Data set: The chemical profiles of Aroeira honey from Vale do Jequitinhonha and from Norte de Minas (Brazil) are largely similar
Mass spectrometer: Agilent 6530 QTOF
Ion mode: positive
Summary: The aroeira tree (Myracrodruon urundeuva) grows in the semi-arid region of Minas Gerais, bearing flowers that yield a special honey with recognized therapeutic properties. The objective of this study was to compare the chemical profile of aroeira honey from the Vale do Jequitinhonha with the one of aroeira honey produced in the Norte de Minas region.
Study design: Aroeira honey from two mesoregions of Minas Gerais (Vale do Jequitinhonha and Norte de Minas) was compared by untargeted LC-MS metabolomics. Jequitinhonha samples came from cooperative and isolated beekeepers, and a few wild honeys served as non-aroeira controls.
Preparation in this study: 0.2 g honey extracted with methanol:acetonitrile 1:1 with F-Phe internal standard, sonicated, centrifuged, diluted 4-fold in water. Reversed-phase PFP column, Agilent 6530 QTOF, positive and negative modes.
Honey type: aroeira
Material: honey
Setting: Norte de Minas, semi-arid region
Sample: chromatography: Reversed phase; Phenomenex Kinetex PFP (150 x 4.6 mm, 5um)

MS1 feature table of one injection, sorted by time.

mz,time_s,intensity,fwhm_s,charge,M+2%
246.105,496,9.7e2,6,-,-
146.061,496,2.2e3,6,-,-
303.140,496,2.0e3,12,-,-
132.081,496,1.9e3,6,-,-
218.066,496,1.4e3,6,-,-
109.101,496,1.2e3,15,-,-
183.100,496,9.7e2,4,-,-
321.145,497,1.9e3,8,-,-
258.113,497,9.5e2,7,-,-
324.164,497,1.9e3,12,-,-
127.073,497,1.3e3,15,-,-
290.113,497,1.1e3,5,-,-
156.138,497,1.0e3,5,-,-
107.050,498,2.1e3,7,-,-
276.126,498,1.8e3,5,-,-
257.187,498,1.3e3,5,-,-
202.143,498,1.2e3,3,-,-
121.085,498,1.1e3,6,-,-
193.930,498,9.5e2,12,-,-
172.112,498,2.8e3,6,-,-
218.117,498,2.7e3,6,-,-
131.050,498,1.8e3,5,-,-
149.061,498,1.6e3,9,-,-
135.044,498,1.5e3,3,-,-
103.055,499,2.2e3,5,-,-
118.066,499,1.9e3,6,-,-
138.964,499,1.3e3,24,-,-
259.114,499,1.1e3,5,-,-
322.203,499,1.0e3,5,-,-
313.118,499,1.0e3,9,-,-
100.935,499,1.2e3,5,-,-
355.188,499,1.2e3,5,-,-
144.102,500,1.0e3,8,-,-
167.034,500,1.3e3,6,-,-
150.113,500,9.2e2,3,-,-
410.135,500,9.2e2,4,-,-
141.959,501,1.6e3,12,-,-
272.185,501,1.3e3,4,-,-
162.111,501,1.0e3,3,-,-
276.123,501,9.7e2,4,-,-
